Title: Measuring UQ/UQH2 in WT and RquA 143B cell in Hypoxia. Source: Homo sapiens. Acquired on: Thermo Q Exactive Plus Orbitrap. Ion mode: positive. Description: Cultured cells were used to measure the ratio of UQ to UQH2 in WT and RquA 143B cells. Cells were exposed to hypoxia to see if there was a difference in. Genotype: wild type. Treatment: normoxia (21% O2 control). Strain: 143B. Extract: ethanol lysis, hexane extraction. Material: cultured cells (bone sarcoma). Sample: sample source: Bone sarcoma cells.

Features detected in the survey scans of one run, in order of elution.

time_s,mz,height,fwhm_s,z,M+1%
115,798.608,1.6e5,6,-,-
115,704.554,1.2e5,1,-,-
115,694.578,7.9e4,10,-,-
115,705.600,7.6e4,1,-,-
115,876.555,6.4e4,3,-,-
115,664.539,4.9e4,3,-,-
115,746.387,4.9e4,2,-,-
115,853.489,4.3e4,5,-,-
115,802.063,6.7e4,2,-,-
115,653.553,6.0e4,11,-,-
115,802.688,4.7e4,5,-,-
115,839.641,1.7e5,72,-,-
115,804.562,5.2e4,2,-,-
115,865.650,5.1e4,10,-,-
115,786.113,4.6e4,1,-,-
115,750.556,1.1e5,2,-,-
115,824.657,7.7e4,1,-,-
115,846.508,7.5e4,1,-,-
115,741.545,4.5e4,7,-,-
115,788.054,7.5e4,11,1,68
115,760.958,6.2e4,2,-,-
115,799.550,5.3e4,6,-,-
116,761.041,4.9e4,23,-,-
116,715.545,4.4e4,5,-,-
116,828.562,7.6e4,2,-,-
116,887.541,7.2e4,4,-,-
116,738.553,4.8e4,4,-,-
116,877.539,4.6e4,3,-,-
117,847.529,4.8e4,2,-,-
117,888.531,4.3e4,1,-,-
117,664.457,7.6e4,5,-,-
117,824.638,8.5e4,1,-,-
118,750.534,9.8e4,4,-,-
118,861.495,9.2e4,14,-,-
118,611.602,4.9e4,1,-,-
118,802.687,5.1e4,4,-,-
118,802.565,4.4e4,1,-,-
118,604.529,1.4e5,25,-,-
118,824.655,7.9e4,1,-,-
118,887.534,7.8e4,2,1,64
118,773.067,6.8e4,12,-,-
118,765.579,6.7e4,7,-,-
118,863.509,6.0e4,7,-,-
118,704.554,1.3e5,4,-,-
118,705.595,7.2e4,1,-,-
118,863.642,5.8e4,6,-,-
118,845.536,5.7e4,6,-,-
118,738.560,5.3e4,3,-,-
118,759.060,4.8e4,5,-,-
118,605.549,5.1e4,2,-,-
118,785.078,6.7e4,7,-,-
118,835.646,6.5e4,3,-,-
118,805.564,5.2e4,3,2,75
118,786.112,4.3e4,2,-,-
118,674.530,4.4e4,9,-,-
119,828.560,7.8e4,2,-,-
119,760.059,5.2e4,11,-,-
119,775.046,4.6e4,3,-,-
119,886.516,1.1e5,16,-,-
119,848.545,5.2e4,4,1,72
119,796.071,4.3e4,8,-,-
119,772.072,8.1e4,13,-,-
119,876.550,6.7e4,4,-,-
119,871.553,4.7e4,12,-,-
119,701.411,1.1e5,1,-,-
119,605.538,8.2e4,4,-,-
119,705.580,5.9e4,1,-,-
119,647.451,5.8e4,1,-,-
119,601.523,4.5e4,2,-,-
119,846.508,6.0e4,1,-,-
119,787.487,4.8e4,1,-,-
119,801.643,9.9e4,1,-,-
119,793.067,9.3e4,9,-,-
119,691.544,6.9e4,40,-,-
119,615.624,5.5e4,1,-,-
119,888.536,4.5e4,3,1,85
120,844.530,1.1e5,10,-,-
120,804.559,6.4e4,5,-,-
120,824.654,9.8e4,2,-,-
120,802.558,7.4e4,1,-,-
120,887.547,6.9e4,4,-,-
120,799.549,5.3e4,5,-,-
120,765.070,4.5e4,3,-,-
120,664.534,6.1e4,2,-,-
120,902.562,4.9e4,5,-,-
120,791.550,8.6e4,2,-,-
120,830.566,7.9e4,11,-,-
120,781.053,7.3e4,11,-,-
120,829.561,6.3e4,6,-,-
120,845.536,5.9e4,4,-,-
120,673.531,8.5e4,11,-,-
120,786.111,4.7e4,2,-,-
120,789.057,4.4e4,6,-,-
121,605.546,6.3e4,1,-,-
121,765.583,5.6e4,5,2,53
121,805.562,4.9e4,2,2,92
121,828.565,8.8e4,5,-,-
121,876.545,6.4e4,2,-,-
121,854.564,4.7e4,1,-,-
121,798.609,1.5e5,9,-,-
121,791.544,9.5e4,6,-,-
121,760.055,6.0e4,2,-,-
121,824.642,7.7e4,1,-,-
121,705.582,6.9e4,1,-,-
121,854.575,4.5e4,1,-,-
121,861.518,5.1e4,1,-,-
122,647.456,1.4e5,1,1,49
122,680.482,1.2e5,2,1,42
122,647.451,9.7e4,1,-,-
122,785.086,5.5e4,1,-,-
122,787.485,4.9e4,1,-,-
122,746.326,5.4e4,1,-,-
122,738.554,4.7e4,1,-,-
122,750.535,8.1e4,1,-,-
122,861.513,5.0e4,5,-,-
123,705.594,5.9e4,1,-,-
123,751.558,6.5e4,7,-,-
123,785.078,6.2e4,2,-,-
123,805.561,4.5e4,2,-,-
123,605.538,8.2e4,3,-,-
123,876.553,5.0e4,3,-,-
123,790.563,1.2e5,2,-,-
123,835.661,7.9e4,1,-,-
123,705.580,5.1e4,1,-,-
123,760.958,6.0e4,1,-,-
123,863.657,5.8e4,3,-,-
124,824.641,9.8e4,2,-,-
124,750.539,7.6e4,1,-,-
124,887.540,5.6e4,1,-,-
124,835.639,6.0e4,2,-,-
124,606.550,4.6e4,4,-,-
125,605.537,9.2e4,5,-,-
125,746.326,5.8e4,2,-,-
125,662.581,1.2e5,3,-,-
125,605.534,8.7e4,2,-,-
125,681.581,8.2e4,3,1,47
125,751.555,5.0e4,3,-,-
125,750.530,6.6e4,1,-,-
125,676.626,5.8e4,3,-,-
126,679.540,4.6e4,1,-,-
126,802.682,4.5e4,1,-,-
126,664.572,1.7e5,3,-,-
126,641.592,6.5e4,3,1,48
126,863.655,6.2e4,0,-,-
126,610.593,1.2e5,0,-,-
126,615.623,5.0e4,1,-,-
126,600.609,4.9e4,1,1,48
127,844.527,5.8e4,1,-,-
127,628.537,6.0e4,1,-,-
127,827.703,4.6e4,1,-,-
127,863.639,4.4e4,1,-,-
127,746.325,6.2e4,1,-,-
127,632.634,9.5e4,7,-,-
127,601.519,9.4e4,3,-,-
127,685.436,7.0e4,1,-,-
127,647.456,1.0e5,1,1,56
128,664.448,2.0e5,1,1,22
128,680.483,1.0e5,1,1,42
128,863.657,5.6e4,1,-,-
128,724.516,5.2e4,1,-,-
128,846.515,5.2e4,2,-,-
128,850.546,5.0e4,2,-,-
128,844.523,9.1e4,1,-,-
128,802.563,4.8e4,1,-,-
128,828.565,7.0e4,2,-,-
128,861.493,6.1e4,2,-,-
128,786.110,5.9e4,1,-,-
129,887.551,7.0e4,6,-,-
129,886.514,6.9e4,3,-,-
129,765.580,6.7e4,1,-,-
129,876.554,6.5e4,2,-,-
129,863.642,4.9e4,2,-,-
129,877.545,4.8e4,4,-,-
129,788.058,4.9e4,4,-,-
129,773.068,7.4e4,6,-,-
129,785.077,6.4e4,5,-,-
129,728.540,5.4e4,0,-,-
129,804.560,4.9e4,9,-,-
129,796.072,4.5e4,3,-,-
129,817.564,5.4e4,2,-,-
129,798.609,1.5e5,10,-,-
129,791.554,7.7e4,1,-,-
129,845.538,5.7e4,2,-,-
129,799.549,5.5e4,5,-,-
129,705.595,7.0e4,3,-,-
130,611.601,4.9e4,1,-,-
130,781.569,8.9e4,5,-,-
130,902.561,5.0e4,8,-,-
130,783.062,4.8e4,1,-,-
130,738.555,4.5e4,1,-,-
130,802.066,4.4e4,3,-,-
130,780.053,9.7e4,8,-,-
130,806.074,4.5e4,3,1,74
130,848.550,4.5e4,3,-,-
130,829.559,4.5e4,6,-,-
130,861.495,6.7e4,2,-,-
130,790.561,1.3e5,2,-,-
131,887.554,7.0e4,2,-,-
131,865.648,5.7e4,6,-,-
131,760.058,5.2e4,6,-,-
